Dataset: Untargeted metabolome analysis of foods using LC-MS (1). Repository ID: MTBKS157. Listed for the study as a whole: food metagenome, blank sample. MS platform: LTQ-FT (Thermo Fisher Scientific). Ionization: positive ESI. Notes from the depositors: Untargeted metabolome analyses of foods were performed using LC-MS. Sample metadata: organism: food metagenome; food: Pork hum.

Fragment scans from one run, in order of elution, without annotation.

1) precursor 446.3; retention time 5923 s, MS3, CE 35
# +++ (over 25%)
292.4

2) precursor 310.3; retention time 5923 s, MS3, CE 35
# +++ (over 25%)
109.1, 123.1, 292.3
# ++ (5 to 25%)
97.2

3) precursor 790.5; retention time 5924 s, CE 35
# +++ (over 25%)
654.4, 672.5, 754.5, 772.4
# ++ (5 to 25%)
491.5, 531.5, 596.5, 613.8, 614.5, 631.6, 632.6, 736.5, 773.6

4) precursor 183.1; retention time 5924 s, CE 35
# +++ (over 25%)
146.8, 165.0
# ++ (5 to 25%)
128.9

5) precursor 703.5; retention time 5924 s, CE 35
# +++ (over 25%)
351.2, 388.5, 406.5, 477.3, 545.8, 559.7, 591.7, 685.5
# ++ (5 to 25%)
283.2, 317.1, 322.2, 337.0, 352.3, 373.1, 374.3, 391.4, 405.4, 407.4, 409.5, 447.1, 448.0, 518.4, 574.3, 599.2, 603.5, 604.8, 624.7, 686.1

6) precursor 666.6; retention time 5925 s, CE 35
# +++ (over 25%)
307.1, 540.4, 610.4, 648.5
# ++ (5 to 25%)
283.4, 295.5, 322.4, 327.3, 449.7, 502.6, 566.5, 598.6, 609.3, 615.9, 626.5, 635.3, 657.6
# + (up to 5%)
255.8, 321.3, 480.3, 604.4

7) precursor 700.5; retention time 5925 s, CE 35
# +++ (over 25%)
197.0, 353.0, 373.1, 389.5, 391.5, 405.1, 519.8, 529.6, 601.6, 658.0, 668.4, 682.8
# ++ (5 to 25%)
350.9, 360.3, 407.4, 475.1, 555.3, 587.7, 630.9

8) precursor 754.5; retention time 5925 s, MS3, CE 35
# +++ (over 25%)
613.6
# ++ (5 to 25%)
436.4, 543.4, 736.8

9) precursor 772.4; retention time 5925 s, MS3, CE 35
# +++ (over 25%)
736.3, 754.4
# ++ (5 to 25%)
613.6, 631.7

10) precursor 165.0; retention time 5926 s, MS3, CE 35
# +++ (over 25%)
146.9
# ++ (5 to 25%)
128.9

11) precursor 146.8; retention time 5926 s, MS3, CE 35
# +++ (over 25%)
69.1, 106.4
# ++ (5 to 25%)
103.3
# + (up to 5%)
129.1

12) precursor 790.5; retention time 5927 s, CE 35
# +++ (over 25%)
632.4, 654.5, 672.1, 754.4, 772.4
# ++ (5 to 25%)
412.4, 491.5, 531.6, 614.1, 631.4, 736.3, 773.4

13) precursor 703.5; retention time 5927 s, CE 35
# +++ (over 25%)
409.5, 546.7, 589.2, 593.7, 685.6
# ++ (5 to 25%)
254.2, 277.4, 303.4, 350.2, 351.5, 353.6, 361.5, 391.2, 392.0, 423.3, 544.2, 545.2, 547.5, 563.3, 569.3, 578.7, 603.6, 616.0, 617.9, 629.8, 659.1, 674.6, 686.5

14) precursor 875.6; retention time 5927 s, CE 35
# +++ (over 25%)
231.7, 266.3, 364.5, 444.4, 557.3, 692.6
# ++ (5 to 25%)
438.7

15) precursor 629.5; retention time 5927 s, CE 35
# +++ (over 25%)
611.6
# ++ (5 to 25%)
227.2, 329.3, 371.2, 381.3, 422.5, 457.3, 463.7, 478.2, 505.6, 513.6, 515.5, 517.7, 519.5, 527.6, 529.3, 593.5
# + (up to 5%)
300.1, 409.4, 569.3, 571.4, 597.5

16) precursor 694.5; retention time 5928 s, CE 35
# +++ (over 25%)
663.4
# ++ (5 to 25%)
607.4

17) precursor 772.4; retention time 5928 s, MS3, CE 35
# +++ (over 25%)
613.5, 631.5, 754.7
# ++ (5 to 25%)
736.4

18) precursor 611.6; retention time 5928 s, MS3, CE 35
# +++ (over 25%)
353.5, 357.3, 501.3, 537.6, 555.4, 593.5
# ++ (5 to 25%)
271.4, 291.2, 313.4, 315.5, 337.4, 339.3, 365.5, 394.3, 407.4, 409.3, 411.4, 467.2, 471.5, 474.9, 477.8, 481.4, 491.7, 514.0, 519.4, 523.6, 527.4, 529.5

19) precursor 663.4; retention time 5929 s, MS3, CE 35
# +++ (over 25%)
551.4, 607.4
# + (up to 5%)
495.4

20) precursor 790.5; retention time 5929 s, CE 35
# +++ (over 25%)
632.2, 654.5, 754.5, 772.4
# ++ (5 to 25%)
491.4, 531.6, 591.2, 613.6, 614.6, 649.4, 672.0, 736.5, 773.4

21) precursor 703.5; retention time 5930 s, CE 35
# +++ (over 25%)
314.9, 351.4, 367.4, 391.5, 407.1, 685.0, 685.9
# ++ (5 to 25%)
317.2, 333.3, 337.1, 350.1, 353.5, 388.7, 423.5, 503.4, 545.5, 563.2, 573.2, 577.5, 587.3, 589.6, 590.4, 603.8, 617.5, 620.1, 635.7
# + (up to 5%)
425.3, 575.4

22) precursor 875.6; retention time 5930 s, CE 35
# +++ (over 25%)
438.5, 693.5, 848.8
# ++ (5 to 25%)
266.2, 420.2, 563.6, 729.2, 759.3, 815.5, 833.6, 839.8, 857.8
# + (up to 5%)
777.9

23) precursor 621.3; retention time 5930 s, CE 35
# +++ (over 25%)
192.5, 313.5, 363.3, 483.6, 527.6, 558.7, 598.5, 603.3
# ++ (5 to 25%)
269.3, 272.5, 293.8, 317.1, 413.8, 417.2, 505.5, 536.5, 602.6

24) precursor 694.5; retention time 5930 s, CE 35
# +++ (over 25%)
663.5
# ++ (5 to 25%)
641.3
# + (up to 5%)
676.5

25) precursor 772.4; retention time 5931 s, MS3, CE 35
# +++ (over 25%)
222.9, 519.6, 650.7

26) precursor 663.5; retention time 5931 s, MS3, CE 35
# +++ (over 25%)
551.4, 607.5

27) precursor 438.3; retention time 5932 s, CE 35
# +++ (over 25%)
284.3, 420.3
# + (up to 5%)
266.3

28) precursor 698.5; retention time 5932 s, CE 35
# +++ (over 25%)
441.5, 447.5, 631.0, 645.5, 653.6, 666.6, 679.7, 680.7
# ++ (5 to 25%)
271.4, 275.2, 333.3, 423.5, 432.6, 493.1, 505.4, 522.5, 545.8, 547.7, 571.6, 585.5, 589.3, 591.0, 612.1, 649.7, 661.9, 663.6, 681.6, 693.5

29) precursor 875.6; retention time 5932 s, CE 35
# +++ (over 25%)
420.3, 438.4
# ++ (5 to 25%)
266.6, 419.4, 523.3, 545.4, 633.3, 641.4, 710.6, 722.3, 839.6, 841.4, 857.6, 858.6

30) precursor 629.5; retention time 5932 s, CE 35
# +++ (over 25%)
611.5
# ++ (5 to 25%)
529.6, 555.5, 593.4
# + (up to 5%)
612.4

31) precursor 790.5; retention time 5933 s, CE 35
# +++ (over 25%)
673.5, 755.6, 772.5, 773.5
# ++ (5 to 25%)
283.4, 382.5, 422.2, 441.1, 463.7, 520.2, 522.7, 532.4, 591.3, 614.8, 615.5, 632.4, 633.3, 652.3, 654.5, 655.5, 680.7, 729.9, 737.6, 754.5, 768.0, 774.5
# + (up to 5%)
528.7, 733.7

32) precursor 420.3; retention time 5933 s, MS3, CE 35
# +++ (over 25%)
266.3

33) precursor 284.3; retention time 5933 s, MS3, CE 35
# +++ (over 25%)
266.4
# ++ (5 to 25%)
240.5, 284.0

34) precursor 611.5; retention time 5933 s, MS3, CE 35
# +++ (over 25%)
555.5, 593.5
# ++ (5 to 25%)
303.4, 337.3, 359.2, 383.6, 413.0, 423.5, 439.7, 449.6, 505.7, 519.6, 521.3, 529.7, 537.3
# + (up to 5%)
495.8, 557.9

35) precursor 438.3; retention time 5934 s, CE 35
# +++ (over 25%)
284.3, 420.3
# + (up to 5%)
266.3

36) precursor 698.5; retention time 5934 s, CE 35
# +++ (over 25%)
284.7, 357.5, 373.3, 389.6, 423.5, 424.5, 431.2, 445.4, 463.6, 499.8, 553.0, 600.9, 624.4, 631.1, 667.4, 679.7, 680.6, 681.6
# ++ (5 to 25%)
251.1, 403.2, 440.5, 567.3, 573.7, 627.5

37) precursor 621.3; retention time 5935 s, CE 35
# +++ (over 25%)
570.8, 602.7, 603.4
# ++ (5 to 25%)
269.3, 283.6, 339.2, 527.5, 585.6, 589.3

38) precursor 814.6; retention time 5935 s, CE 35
# +++ (over 25%)
283.1, 796.6
# ++ (5 to 25%)
353.4, 397.7, 451.4, 539.6, 543.1, 642.4, 650.6

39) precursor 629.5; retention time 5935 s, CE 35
# +++ (over 25%)
611.4
# ++ (5 to 25%)
457.5, 555.3, 593.7
# + (up to 5%)
515.5

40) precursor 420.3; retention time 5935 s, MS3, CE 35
# +++ (over 25%)
266.4

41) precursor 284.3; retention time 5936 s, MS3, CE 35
# +++ (over 25%)
266.4
# ++ (5 to 25%)
97.2, 111.9, 126.1, 240.2
# + (up to 5%)
256.1

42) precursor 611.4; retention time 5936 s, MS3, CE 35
# +++ (over 25%)
203.1, 223.3, 389.3, 423.5, 436.1, 499.1, 501.7, 519.6, 537.5, 555.7, 575.4
# ++ (5 to 25%)
213.2, 331.6, 351.3, 369.2, 425.7, 515.4, 593.6

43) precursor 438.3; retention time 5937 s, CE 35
# +++ (over 25%)
284.3, 420.3
# + (up to 5%)
266.3

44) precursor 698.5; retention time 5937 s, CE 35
# +++ (over 25%)
336.5, 455.6, 577.4, 585.4, 603.4, 631.8, 635.4, 636.0, 645.4, 651.5, 655.5, 671.4, 674.7, 679.5, 680.5
# ++ (5 to 25%)
333.5, 349.6, 354.4, 398.4, 442.1, 514.6, 533.6, 537.4, 569.6, 579.5, 623.4, 631.2, 667.4

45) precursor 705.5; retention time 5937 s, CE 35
# +++ (over 25%)
353.4, 409.4, 593.6, 687.4
# ++ (5 to 25%)
267.2, 319.5, 335.5, 352.4, 375.3, 392.5, 407.5, 410.3, 427.4, 545.8, 560.8, 575.6, 576.7, 577.4, 578.4, 581.5, 587.7, 590.4, 604.7, 605.4, 661.9, 663.2, 664.4, 688.1

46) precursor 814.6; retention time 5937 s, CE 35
# +++ (over 25%)
507.6, 795.5, 796.6, 797.6
# ++ (5 to 25%)
313.4, 420.6, 477.6, 479.4, 564.6, 783.5

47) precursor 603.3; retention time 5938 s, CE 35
# +++ (over 25%)
269.2, 287.3, 361.4, 489.9, 585.4
# ++ (5 to 25%)
203.2, 207.0, 217.6, 259.4, 303.2, 334.2, 335.0, 358.6, 366.4, 375.3, 417.4, 449.2, 532.4, 552.8, 584.4, 586.5
# + (up to 5%)
191.2, 415.0, 481.5, 542.5

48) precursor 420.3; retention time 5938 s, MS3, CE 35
# +++ (over 25%)
266.3

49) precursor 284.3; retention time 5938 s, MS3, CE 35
# +++ (over 25%)
240.5, 266.5
# ++ (5 to 25%)
198.2, 284.6

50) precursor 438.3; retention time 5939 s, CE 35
# +++ (over 25%)
420.4, 421.4
# ++ (5 to 25%)
284.3, 285.5

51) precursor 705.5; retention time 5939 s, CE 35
# +++ (over 25%)
353.2, 409.4, 687.6
# ++ (5 to 25%)
319.2, 336.3, 391.2, 392.2, 410.3, 524.7, 531.7, 547.8, 560.8, 575.4, 579.7, 591.5, 593.2, 605.7, 672.9, 688.8
# + (up to 5%)
529.2, 577.8, 594.1
